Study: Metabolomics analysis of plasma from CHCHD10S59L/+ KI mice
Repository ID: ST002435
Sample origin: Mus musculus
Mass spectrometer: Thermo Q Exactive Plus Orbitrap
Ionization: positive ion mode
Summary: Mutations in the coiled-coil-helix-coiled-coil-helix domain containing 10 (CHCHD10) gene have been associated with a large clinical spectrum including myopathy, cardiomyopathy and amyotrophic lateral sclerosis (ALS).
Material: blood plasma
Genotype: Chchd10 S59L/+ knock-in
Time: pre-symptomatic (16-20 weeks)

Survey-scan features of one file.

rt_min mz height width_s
9.96 494.326 2.0e7 5
10.00 482.326 6.2e6 3
10.01 508.378 3.8e6 3
10.10 162.113 4.9e8 4
10.12 468.310 5.6e6 3
10.15 279.192 4.3e6 3
10.16 158.118 8.9e7 5
10.16 257.148 1.0e7 4
10.16 140.068 5.1e6 5
10.16 275.197 4.4e6 3
10.16 58.066 3.6e6 5
10.16 120.091 3.4e6 5
10.16 119.084 3.3e6 5
10.16 482.362 6.9e6 3
10.17 235.166 1.6e7 4
10.17 156.042 4.5e6 5
10.18 118.087 7.8e8 5
10.18 138.055 1.5e8 5
10.21 550.316 3.0e6 3
10.28 512.336 3.0e6 3
10.29 248.150 3.4e6 6
10.29 496.341 3.3e6 1
10.33 534.320 1.8e7 5
10.36 144.102 5.0e8 4
10.36 166.084 3.0e6 4
10.36 182.058 2.6e6 3
10.44 550.315 3.3e7 3
10.44 536.336 4.9e6 4
10.45 104.108 4.4e6 1
10.48 496.341 4.2e6 1
10.50 175.108 1.0e7 4
10.52 161.092 4.5e6 3
10.53 104.108 5.2e6 1
10.57 550.315 5.5e6 4
10.68 173.093 1.6e7 4
10.68 145.098 4.1e6 3
10.71 166.087 2.5e6 4
10.71 138.055 2.7e6 5
10.72 496.342 2.8e6 1
10.75 198.085 8.3e6 4
10.75 176.103 3.1e7 3
10.75 159.077 2.8e7 3
10.75 552.331 1.5e7 6
10.75 113.072 2.7e6 4
10.76 214.059 6.8e6 3
10.77 143.082 6.6e6 4
10.78 104.108 1.1e7 1
10.78 132.077 3.4e6 1
10.78 138.055 3.0e6 1
10.98 255.038 8.7e6 3
10.98 239.064 8.1e6 3
11.00 166.054 3.7e7 5
11.00 149.027 5.6e6 5
11.00 562.086 4.0e6 5
11.00 217.083 1.5e8 5
11.00 189.088 3.8e7 5
11.00 276.102 9.3e6 4
11.00 102.056 3.8e6 6
11.01 143.082 3.2e6 5
11.01 104.108 2.9e6 1
11.01 171.077 3.9e6 5
11.06 346.011 4.6e7 11
11.06 302.021 6.3e6 11
11.06 344.015 2.9e6 10
11.07 293.099 6.5e6 8
11.08 496.341 3.2e6 1
11.23 148.043 1.3e7 4
11.33 309.193 2.5e6 4
11.36 104.108 7.9e6 2
11.41 144.102 3.4e6 4
11.47 293.099 6.9e7 5
11.47 160.061 3.0e6 5
11.47 235.093 3.0e6 8
11.60 104.108 3.2e6 2
11.70 104.108 5.0e6 3
11.89 104.108 2.6e6 2
12.00 412.211 9.5e6 5
12.01 104.108 3.4e6 2
12.04 476.797 2.2e7 4
12.07 276.120 5.4e6 4
12.11 475.790 4.5e6 5
12.25 462.782 4.4e7 5
12.25 104.108 4.1e6 1
12.43 148.043 6.1e6 4
12.43 205.083 3.5e6 5
12.46 104.108 2.7e6 2
12.58 441.758 2.7e6 7
12.62 427.742 5.5e6 11
12.63 428.244 2.7e6 10
12.64 448.766 7.2e6 13
12.66 449.268 3.7e6 13
12.66 122.072 2.6e6 5
12.67 265.113 5.1e6 5
12.81 434.750 1.0e7 13
12.86 427.743 7.3e6 6
12.87 462.764 2.6e6 7
13.03 104.108 2.9e6 2
13.14 112.088 2.5e6 5
13.16 104.108 2.7e6 1
13.20 219.098 3.4e6 5
13.41 156.077 4.6e7 11
13.41 110.072 1.8e7 11
13.56 175.119 8.1e7 4
13.62 349.019 7.2e6 6
13.62 288.156 3.1e6 4
13.63 351.014 2.7e6 6
13.99 293.099 1.9e8 3
13.99 160.061 7.8e6 3
13.99 132.066 2.5e6 2
14.00 346.010 9.1e6 6
14.08 147.113 3.3e6 9
14.19 185.056 7.0e6 4
14.19 126.103 4.7e6 6
14.19 109.077 3.0e6 6
14.28 133.098 4.6e6 6
14.29 116.071 7.4e6 8
14.31 288.156 5.3e6 5
14.62 84.082 4.1e6 5
14.63 147.113 3.6e7 5
14.63 130.087 1.9e7 7
14.67 315.081 1.1e7 57
14.68 203.151 3.3e6 5
14.72 132.066 2.7e6 3
14.77 132.066 3.1e6 2
14.77 235.093 2.1e7 45
14.77 189.087 5.8e6 37
14.78 167.013 6.7e6 32
14.78 295.103 4.2e6 19
14.82 132.066 3.2e6 2
14.82 293.099 2.5e8 19
14.82 160.061 1.0e7 19
14.82 331.046 8.2e6 17
14.83 132.066 3.2e6 4
14.83 84.960 2.6e6 27
14.84 125.987 5.3e6 32
14.89 124.087 7.3e6 11
14.90 170.093 3.1e7 10
15.02 203.151 8.9e6 5
15.21 191.103 1.1e7 16
15.28 178.091 1.0e7 7
15.30 102.056 1.5e7 7
15.30 131.082 2.6e6 8
15.30 177.087 1.5e8 7
15.30 159.077 3.4e6 7
15.39 187.072 2.2e7 7
15.39 161.129 6.8e6 5
15.71 170.093 7.2e6 7
15.71 147.113 6.6e6 14
16.41 258.111 9.1e7 5
16.41 104.108 3.5e6 5
16.49 198.124 3.4e6 5
16.71 343.666 9.7e6 6
17.00 175.145 3.1e6 6
17.08 184.074 2.5e6 9
17.56 104.108 3.0e6 3
17.67 315.081 6.3e6 15
17.73 104.108 2.9e6 1
17.74 331.055 3.8e6 1
17.82 104.108 2.5e6 3
17.89 189.160 2.4e7 3
17.91 242.114 5.4e6 2
17.93 293.099 4.3e7 20
17.96 294.102 4.6e6 20
18.08 235.093 1.9e7 21
18.34 141.959 6.1e6 3
18.34 159.970 2.8e6 3
18.34 182.986 4.6e6 4
